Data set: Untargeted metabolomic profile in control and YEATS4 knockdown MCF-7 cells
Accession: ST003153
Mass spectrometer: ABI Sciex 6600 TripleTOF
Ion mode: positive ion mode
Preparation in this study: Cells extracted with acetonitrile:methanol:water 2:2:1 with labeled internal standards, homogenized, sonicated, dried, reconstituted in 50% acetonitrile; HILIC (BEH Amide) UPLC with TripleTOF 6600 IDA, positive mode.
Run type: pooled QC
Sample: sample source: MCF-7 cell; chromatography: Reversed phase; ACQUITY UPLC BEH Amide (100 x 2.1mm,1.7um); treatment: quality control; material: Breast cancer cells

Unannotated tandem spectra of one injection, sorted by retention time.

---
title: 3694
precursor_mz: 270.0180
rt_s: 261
mz: [104.110,188.013,82.000,56.965,142.005,102.955,118.953,109.993,103.927,112.009,144.018,93.998,100.940,119.922,206.025,115.990,71.956,72.961,128.973,83.978,86.960,87.932,98.957,60.082,79.988,84.958,85.993,95.978,114.028,125.971,127.988,139.991,142.974,158.969,162.033,40.970]
intensity: [1.000,0.754,0.637,0.564,0.468,0.349,0.210,0.196,0.193,0.141,0.110,0.109,0.093,0.079,0.076,0.071,0.051,0.051,0.051,0.041,0.041,0.041,0.041,0.031,0.031,0.031,0.031,0.031,0.031,0.031,0.031,0.031,0.031,0.031,0.031,0.020]

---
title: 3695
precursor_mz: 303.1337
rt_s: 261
mz: [142.005,172.031,188.009,93.998,61.013,81.997,156.084,204.034,207.109,243.059,56.050,71.953,98.982,102.959,103.927,104.116,110.077,112.014,118.959,144.022,151.955,154.080,181.123,210.109,213.137,228.115,257.133,258.125,287.035,303.133,130.055,142.978,150.092,174.024,174.974,176.045]
intensity: [1.000,1.000,1.000,0.800,0.600,0.600,0.600,0.600,0.600,0.600,0.400,0.400,0.400,0.400,0.400,0.400,0.400,0.400,0.400,0.400,0.400,0.400,0.400,0.400,0.400,0.400,0.400,0.400,0.400,0.400,0.200,0.200,0.200,0.200,0.200,0.200]

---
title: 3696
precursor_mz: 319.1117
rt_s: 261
mz: [188.013,81.996,102.955,206.023,56.966,142.003,103.927,170.055,118.951,112.011,83.979,86.101,100.937,119.959,144.020,71.953,72.959,93.999,109.994,126.996,132.107,150.066,162.035,179.007,197.023]
intensity: [1.000,0.182,0.177,0.149,0.129,0.127,0.091,0.081,0.077,0.063,0.048,0.039,0.039,0.039,0.039,0.029,0.029,0.029,0.029,0.029,0.029,0.029,0.029,0.029,0.029]

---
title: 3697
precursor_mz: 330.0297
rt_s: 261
mz: [188.009,198.979,206.021,312.023,54.986,56.964,86.100,98.988,102.956,109.994,112.009,118.946,138.960,142.006,146.922,170.059,179.035,181.028,190.007,216.962,247.008,270.014,70.977,81.053,102.057,124.027,133.031,142.978,144.018,150.068,152.058,154.156,156.966,171.048,174.980,182.993]
intensity: [1.000,0.822,0.202,0.202,0.135,0.135,0.135,0.135,0.135,0.135,0.135,0.135,0.135,0.135,0.135,0.135,0.135,0.135,0.135,0.135,0.135,0.135,0.067,0.067,0.067,0.067,0.067,0.067,0.067,0.067,0.067,0.067,0.067,0.067,0.067,0.067]

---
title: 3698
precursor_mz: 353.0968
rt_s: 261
mz: [204.038,188.011,198.981,56.965,353.099,81.999,102.953,147.019,176.041,312.073,160.048,222.055,67.981,103.925,142.003,172.013,186.028,190.029,308.074,71.955,72.961,94.001,104.056,110.000,112.011,118.951,120.082,142.978,143.966,158.033,165.027,174.028,182.987,206.027,214.039,262.042]
intensity: [1.000,0.562,0.161,0.157,0.116,0.103,0.103,0.103,0.103,0.103,0.083,0.083,0.062,0.062,0.062,0.062,0.062,0.062,0.062,0.041,0.041,0.041,0.041,0.041,0.041,0.041,0.041,0.041,0.041,0.041,0.041,0.041,0.041,0.041,0.041,0.041]

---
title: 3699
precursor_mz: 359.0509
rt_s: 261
mz: [359.053,301.152,257.976,188.015,256.973,56.968,170.055,228.006,339.079,98.978,181.968,204.044,209.999,212.014,240.999,139.951,147.022,154.937,159.975,163.984,165.984,168.007,169.793,171.011,172.016,185.000,195.009,196.988,198.981,200.069,204.973,206.031,214.963,230.014,240.119,255.974]
intensity: [1.000,0.471,0.374,0.300,0.300,0.225,0.225,0.225,0.225,0.150,0.150,0.150,0.150,0.150,0.150,0.075,0.075,0.075,0.075,0.075,0.075,0.075,0.075,0.075,0.075,0.075,0.075,0.075,0.075,0.075,0.075,0.075,0.075,0.075,0.075,0.075]

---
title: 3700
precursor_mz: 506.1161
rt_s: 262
mz: [506.123,488.150,359.064,375.083,188.011,256.977,257.974,356.042,357.040,393.036,446.054,150.969,180.109,182.112,189.048,255.075,259.810,301.147,319.159,328.014,330.089,341.092,341.300,347.982,349.039,358.039,364.836,389.792,419.168,432.087,454.074,460.113,465.031,504.521,375.723,377.152]
intensity: [1.000,0.061,0.037,0.037,0.024,0.024,0.024,0.024,0.024,0.024,0.024,0.012,0.012,0.012,0.012,0.012,0.012,0.012,0.012,0.012,0.012,0.012,0.012,0.012,0.012,0.012,0.012,0.012,0.012,0.012,0.012,0.012,0.012,0.012,0.010,0.010]

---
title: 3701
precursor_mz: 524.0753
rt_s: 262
mz: [524.073,506.113,291.985,393.020,172.042,359.040,375.083,384.075,522.466,117.844,186.844,194.121,230.914,336.986,344.992,357.050,366.015,374.961,402.059,404.102,412.054,433.087,448.030,458.730,464.037,464.525,488.144,506.619,508.104,384.394,385.412,387.185,387.747,389.442,390.017,391.008]
intensity: [1.000,0.212,0.031,0.031,0.021,0.021,0.021,0.021,0.021,0.010,0.010,0.010,0.010,0.010,0.010,0.010,0.010,0.010,0.010,0.010,0.010,0.010,0.010,0.010,0.010,0.010,0.010,0.010,0.010,0.009,0.009,0.009,0.009,0.009,0.009,0.009]

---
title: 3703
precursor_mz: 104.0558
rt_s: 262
mz: [60.083,58.068,44.052,45.036,59.076,61.013]
intensity: [1.000,0.693,0.326,0.302,0.073,0.024]

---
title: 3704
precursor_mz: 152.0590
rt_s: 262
mz: [63.008,56.051,60.082,58.067,61.013,89.024,74.025,44.051,102.061,104.110]
intensity: [1.000,0.768,0.232,0.156,0.100,0.074,0.053,0.023,0.023,0.023]

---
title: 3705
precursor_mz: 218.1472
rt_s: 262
mz: [85.031,60.082,57.035]
intensity: [1.000,0.036,0.029]

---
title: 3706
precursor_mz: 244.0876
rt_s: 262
mz: [85.031,57.036,60.083]
intensity: [1.000,0.026,0.024]

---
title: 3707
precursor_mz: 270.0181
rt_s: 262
mz: [188.011,81.999,104.110,142.003,102.954,56.967,118.951,103.926,100.941,112.009,115.985,144.018,119.957,94.000,109.994,206.026,72.962,83.980,86.958,111.000,71.954,97.993,98.964,104.935,128.976,162.033,44.051,54.985,60.079,79.983,84.943,87.929,114.942,124.005,125.977,127.001]
intensity: [1.000,0.650,0.601,0.580,0.419,0.376,0.266,0.170,0.163,0.147,0.134,0.127,0.117,0.108,0.095,0.053,0.042,0.042,0.042,0.042,0.032,0.032,0.032,0.032,0.032,0.032,0.021,0.021,0.021,0.021,0.021,0.021,0.021,0.021,0.021,0.021]

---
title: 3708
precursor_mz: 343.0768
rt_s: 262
mz: [81.999,260.973,170.051,188.013,241.997,98.978,104.111,171.057,56.969,71.952,72.963,93.998,102.956,109.995,118.952,172.948,194.017,240.995,256.977,268.109,284.144,301.154,302.174,130.025,135.912,141.025,142.001,144.015,153.036,154.032,154.939,172.007,172.173,196.944,206.010,211.979]
intensity: [1.000,1.000,0.800,0.800,0.800,0.600,0.600,0.600,0.400,0.400,0.400,0.400,0.400,0.400,0.400,0.400,0.400,0.400,0.400,0.400,0.400,0.400,0.400,0.200,0.200,0.200,0.200,0.200,0.200,0.200,0.200,0.200,0.200,0.200,0.200,0.200]

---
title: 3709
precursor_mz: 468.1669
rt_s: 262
mz: [337.070,319.113,188.009,206.028,260.964,292.044,303.128,303.995,345.999,364.057,50.949,154.029,171.048,189.061,243.021,278.037,289.062,302.140,317.889,320.030,322.006,331.067,336.054,339.026,342.250,348.010,349.997,355.138,356.047,372.092,388.006,450.358,51.995,53.933,357.711,360.364]
intensity: [1.000,0.314,0.281,0.132,0.088,0.088,0.088,0.088,0.088,0.088,0.044,0.044,0.044,0.044,0.044,0.044,0.044,0.044,0.044,0.044,0.044,0.044,0.044,0.044,0.044,0.044,0.044,0.044,0.044,0.044,0.044,0.044,0.038,0.038,0.038,0.038]

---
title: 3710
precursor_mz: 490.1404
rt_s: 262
mz: [490.148,129.106,337.096,359.044,472.204,104.057,283.053,341.092,348.002,430.067,56.051,120.088,121.017,147.106,147.809,149.076,150.055,212.151,214.127,214.956,219.112,228.180,260.093,298.040,298.949,303.140,324.078,329.048,332.029,340.072,346.018,356.049,361.266,364.060,369.259,370.080]
intensity: [1.000,0.184,0.184,0.184,0.184,0.123,0.123,0.123,0.123,0.123,0.061,0.061,0.061,0.061,0.061,0.061,0.061,0.061,0.061,0.061,0.061,0.061,0.061,0.061,0.061,0.061,0.061,0.061,0.061,0.061,0.061,0.061,0.061,0.061,0.061,0.061]

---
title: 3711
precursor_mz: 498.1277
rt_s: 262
mz: [498.133,256.975,341.102,349.036,399.125,420.059,490.141,147.078,172.047,203.074,250.100,348.049,350.058,358.033,359.047,363.101,376.006,380.850,394.023,425.014,436.033,437.020,438.051,444.123,462.243,466.143,338.064,339.099,381.083,381.339,382.077,383.086,385.218,386.013,388.084,389.253]
intensity: [1.000,0.065,0.065,0.065,0.065,0.065,0.065,0.032,0.032,0.032,0.032,0.032,0.032,0.032,0.032,0.032,0.032,0.032,0.032,0.032,0.032,0.032,0.032,0.032,0.032,0.032,0.028,0.028,0.028,0.028,0.028,0.028,0.028,0.028,0.028,0.028]

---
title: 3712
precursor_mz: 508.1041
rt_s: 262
mz: [508.100,490.135,359.047,172.045,498.117,116.872,198.167,242.144,287.969,301.891,303.130,307.203,318.039,338.077,350.000,357.031,365.139,377.045,393.033,434.069,435.027,448.118,464.033,465.078,478.559,363.227,365.851,366.034,367.923,400.358,401.168,404.070,405.068,405.750,406.042,409.174]
intensity: [1.000,0.227,0.136,0.091,0.091,0.045,0.045,0.045,0.045,0.045,0.045,0.045,0.045,0.045,0.045,0.045,0.045,0.045,0.045,0.045,0.045,0.045,0.045,0.045,0.045,0.039,0.039,0.039,0.039,0.039,0.039,0.039,0.039,0.039,0.039,0.039]

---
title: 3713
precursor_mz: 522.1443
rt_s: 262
mz: [522.144,508.100,402.109,77.914,82.013,86.099,149.021,167.041,175.912,313.927,354.058,359.031,365.029,373.049,409.063,431.082,459.986,463.068,481.135,490.145,504.138,340.054,340.420,341.066,341.928,346.033,347.219,348.928,369.305,374.416,376.017,376.344,377.957,381.232,381.391,382.036]
intensity: [1.000,0.106,0.070,0.035,0.035,0.035,0.035,0.035,0.035,0.035,0.035,0.035,0.035,0.035,0.035,0.035,0.035,0.035,0.035,0.035,0.035,0.030,0.030,0.030,0.030,0.030,0.030,0.030,0.030,0.030,0.030,0.030,0.030,0.030,0.030,0.030]

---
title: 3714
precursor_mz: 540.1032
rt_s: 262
mz: [540.102,522.160,121.912,248.036,283.046,454.957,464.064,114.022,118.995,208.052,223.076,275.838,281.042,284.066,347.054,417.049,419.043,420.074,444.064,448.038,460.191,471.053,472.949,476.041,478.107,481.222,508.094,538.425,427.407,428.079,430.289,434.529,435.314,436.027,436.749,438.040]
intensity: [1.000,0.150,0.075,0.075,0.075,0.075,0.075,0.038,0.038,0.038,0.038,0.038,0.038,0.038,0.038,0.038,0.038,0.038,0.038,0.038,0.038,0.038,0.038,0.038,0.038,0.038,0.038,0.038,0.032,0.032,0.032,0.032,0.032,0.032,0.032,0.032]

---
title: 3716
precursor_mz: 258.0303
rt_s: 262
mz: [98.978,154.942,99.980,116.989,224.248]
intensity: [1.000,0.041,0.027,0.027,0.027]

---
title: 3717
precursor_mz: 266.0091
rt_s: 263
mz: [225.013,98.982,56.968,99.982,111.970,145.969,171.018,173.949,181.028,59.047,67.984,78.983,81.996,87.042,102.915,117.928,118.931,123.082,136.076,139.101,140.039,141.998,144.010,144.942,146.961,158.997,159.984,161.988,164.986,170.044,176.050,189.997,193.160,194.969,202.937,204.032]
intensity: [1.000,0.750,0.500,0.500,0.500,0.500,0.500,0.500,0.500,0.250,0.250,0.250,0.250,0.250,0.250,0.250,0.250,0.250,0.250,0.250,0.250,0.250,0.250,0.250,0.250,0.250,0.250,0.250,0.250,0.250,0.250,0.250,0.250,0.250,0.250,0.250]

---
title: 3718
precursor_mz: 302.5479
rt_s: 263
mz: [98.979,257.126,243.059,56.966,86.099,104.054,118.946,141.996,154.071,188.009,53.029,79.981,82.004,127.002,139.056,140.037,159.970,170.051,171.051,172.023,173.992,176.018,176.926,179.031,181.950,184.950,187.008,198.995,204.038,214.003,223.807,228.014,232.943,240.038,255.131,284.737]
intensity: [1.000,1.000,0.750,0.500,0.500,0.500,0.500,0.500,0.500,0.500,0.250,0.250,0.250,0.250,0.250,0.250,0.250,0.250,0.250,0.250,0.250,0.250,0.250,0.250,0.250,0.250,0.250,0.250,0.250,0.250,0.250,0.250,0.250,0.250,0.250,0.250]

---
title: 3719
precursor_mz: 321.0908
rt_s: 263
mz: [104.110,172.031,190.011,61.016,188.011,273.089,275.090,86.098,124.030,140.005,144.003,170.057,176.045,182.037,199.082,228.061,245.076,255.079,257.987,304.063,67.982,133.040,138.040,141.984,146.054,155.116,156.027,173.068,181.004,184.049,189.009,194.883,202.977,207.988,225.055,227.029]
intensity: [1.000,0.470,0.292,0.219,0.219,0.219,0.219,0.146,0.146,0.146,0.146,0.146,0.146,0.146,0.146,0.146,0.146,0.146,0.146,0.146,0.073,0.073,0.073,0.073,0.073,0.073,0.073,0.073,0.073,0.073,0.073,0.073,0.073,0.073,0.073,0.073]

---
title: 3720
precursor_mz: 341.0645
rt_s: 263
mz: [214.963,192.006,196.954,258.975,98.977,104.104,145.995,154.941,167.028,181.967,190.005,232.969,238.037,257.978,73.051,100.975,104.935,106.950,109.987,112.918,114.064,132.076,133.037,139.026,171.002,172.044,172.952,189.007,199.046,199.989,209.991,228.004,231.014,237.027,240.997,255.072]
intensity: [1.000,0.382,0.189,0.189,0.142,0.095,0.095,0.095,0.095,0.095,0.095,0.095,0.095,0.095,0.047,0.047,0.047,0.047,0.047,0.047,0.047,0.047,0.047,0.047,0.047,0.047,0.047,0.047,0.047,0.047,0.047,0.047,0.047,0.047,0.047,0.047]

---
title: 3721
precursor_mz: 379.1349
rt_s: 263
mz: [188.009,319.115,230.075,102.954,56.968,206.026,214.960,248.084,142.005,144.020,170.049,189.018,190.009,226.085,241.001,329.104,338.057,361.050]
intensity: [1.000,0.462,0.093,0.074,0.056,0.056,0.056,0.056,0.037,0.037,0.037,0.037,0.037,0.037,0.037,0.037,0.037,0.037]

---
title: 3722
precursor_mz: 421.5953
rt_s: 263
mz: [188.013,356.044,347.059,362.033,319.113,81.964,102.946,132.105,133.035,199.991,202.891,208.907,213.009,214.973,216.015,256.970,270.966,273.995,301.130,302.001,337.179,338.062,339.075,346.007,350.026,351.097,360.068,360.996,372.160,383.389,404.124,312.857,315.972,320.095,320.933,321.099]
intensity: [1.000,1.000,0.750,0.750,0.500,0.250,0.250,0.250,0.250,0.250,0.250,0.250,0.250,0.250,0.250,0.250,0.250,0.250,0.250,0.250,0.250,0.250,0.250,0.250,0.250,0.250,0.250,0.250,0.250,0.250,0.250,0.214,0.214,0.214,0.214,0.214]

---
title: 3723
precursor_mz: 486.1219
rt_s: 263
mz: [337.068,328.052,188.007,321.099,355.074,347.054,56.008,132.105,198.009,200.220,205.935,214.960,256.970,272.017,275.048,286.977,292.051,305.983,312.942,327.805,334.138,338.033,340.996,341.138,346.078,356.044,368.166,369.021,370.156,379.146,383.050,402.966,424.122,371.068,371.412,372.013]
intensity: [1.000,0.493,0.382,0.382,0.286,0.191,0.095,0.095,0.095,0.095,0.095,0.095,0.095,0.095,0.095,0.095,0.095,0.095,0.095,0.095,0.095,0.095,0.095,0.095,0.095,0.095,0.095,0.095,0.095,0.095,0.095,0.095,0.095,0.082,0.082,0.082]

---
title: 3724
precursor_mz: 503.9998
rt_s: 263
mz: [346.010,364.068,504.000,204.036,256.975,337.050,355.093,362.036,150.062,166.069,188.003,215.818,259.975,260.170,283.893,309.291,312.942,315.865,321.099,328.039,330.929,338.333,339.068,347.064,356.036,357.113,373.022,378.977,383.989,384.419,402.975,403.088,408.214,421.429,437.893,440.679]
intensity: [1.000,0.234,0.234,0.156,0.156,0.156,0.156,0.156,0.078,0.078,0.078,0.078,0.078,0.078,0.078,0.078,0.078,0.078,0.078,0.078,0.078,0.078,0.078,0.078,0.078,0.078,0.078,0.078,0.078,0.078,0.078,0.078,0.078,0.078,0.078,0.078]

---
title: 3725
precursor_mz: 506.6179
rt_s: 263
mz: [506.618,504.183,219.794,358.038,374.261,172.044,245.739,308.039,341.349,345.986,357.055,364.055,384.138,386.140,386.944,465.961,468.044,477.704,484.678,351.972,353.125,353.704,383.149,390.185,391.074,392.398,392.768,393.041,393.222,394.927,398.000,399.717,402.360,405.988,407.334,408.075]
intensity: [1.000,0.483,0.322,0.322,0.322,0.161,0.161,0.161,0.161,0.161,0.161,0.161,0.161,0.161,0.161,0.161,0.161,0.161,0.161,0.138,0.138,0.138,0.138,0.138,0.138,0.138,0.138,0.138,0.138,0.138,0.138,0.138,0.138,0.138,0.138,0.138]
